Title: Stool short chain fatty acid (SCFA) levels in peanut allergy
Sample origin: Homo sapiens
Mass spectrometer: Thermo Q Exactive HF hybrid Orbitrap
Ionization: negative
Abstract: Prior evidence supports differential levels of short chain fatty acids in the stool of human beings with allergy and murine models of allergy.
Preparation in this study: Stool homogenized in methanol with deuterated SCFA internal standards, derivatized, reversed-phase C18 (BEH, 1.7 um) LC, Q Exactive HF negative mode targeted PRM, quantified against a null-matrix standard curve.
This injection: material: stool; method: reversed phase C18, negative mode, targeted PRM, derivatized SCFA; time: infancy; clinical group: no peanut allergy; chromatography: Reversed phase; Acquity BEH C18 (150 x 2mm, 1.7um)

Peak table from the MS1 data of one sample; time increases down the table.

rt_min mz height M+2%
9.88 366.9795 3.9e4 -
9.89 191.9458 6.7e4 -
9.92 178.9772 6.1e4 -
9.95 170.9436 5.7e4 -
9.96 205.9356 3.8e4 -
9.97 198.9360 5.4e4 -
9.98 229.1445 7.2e4 -
10.00 370.0832 1.2e5 5
10.00 343.0641 5.4e4 31
10.00 307.0875 1.5e5 5
10.01 353.0931 1.3e5 5
10.01 158.9778 7.8e4 -
10.02 170.9436 6.0e4 -
10.08 443.0964 4.4e4 -
10.09 305.1187 7.1e4 -
10.09 351.1243 4.7e4 -
10.10 210.0517 1.9e5 -
10.10 164.0458 2.3e6 -
10.10 200.0229 1.8e5 36
10.12 338.1918 6.0e4 -
10.13 335.1730 2.0e5 -
10.13 264.0563 4.4e4 -
10.13 379.0802 8.8e4 -
10.16 178.9772 5.7e4 -
10.21 206.0568 4.9e4 -
10.25 338.1919 1.4e5 -
10.26 398.1686 4.9e4 -
10.26 335.1730 3.7e5 -
10.28 216.9656 1.4e6 31
10.28 205.9356 3.7e4 -
10.40 191.9458 7.0e4 -
10.40 205.9356 3.8e4 -
10.43 170.9436 5.3e4 -
10.46 170.9436 5.6e4 -
10.46 334.1210 4.4e4 -
10.46 194.9239 7.5e4 -
10.54 170.9436 5.9e4 -
10.59 369.1573 2.5e5 -
10.60 250.1199 2.0e5 -
10.61 372.1761 7.9e4 -
10.61 471.2429 7.9e4 6
10.61 351.1243 3.8e4 -
10.62 227.1288 3.7e4 -
10.63 170.9436 6.2e4 -
10.63 495.3183 4.2e4 -
10.65 262.1200 2.4e5 -
10.65 284.1044 1.4e5 -
10.65 170.9436 4.9e4 -
10.67 170.9436 5.4e4 -
10.68 261.1890 4.0e4 -
10.70 170.9436 5.1e4 -
10.76 250.1199 3.2e5 -
10.78 170.9437 5.4e4 -
10.78 413.1474 4.4e4 -
10.79 216.9656 1.3e5 31
10.79 199.0761 7.7e4 -
10.82 359.0923 5.5e4 31
10.82 369.1209 1.6e5 -
10.82 323.1154 1.2e5 -
10.82 386.1113 1.1e5 -
10.85 236.0677 9.8e4 -
10.85 170.9436 5.4e4 -
10.87 193.0866 6.0e4 -
10.88 278.1341 8.6e4 -
10.88 324.1397 7.4e4 -
10.91 275.1154 5.5e4 -
10.91 170.9436 5.3e4 -
10.91 321.1208 5.0e4 -
10.92 243.1602 9.7e4 -
10.93 447.1350 5.7e4 -
10.94 335.0525 4.1e4 -
10.96 170.9436 5.2e4 -
10.96 205.9356 3.6e4 -
10.97 206.0568 2.1e5 -
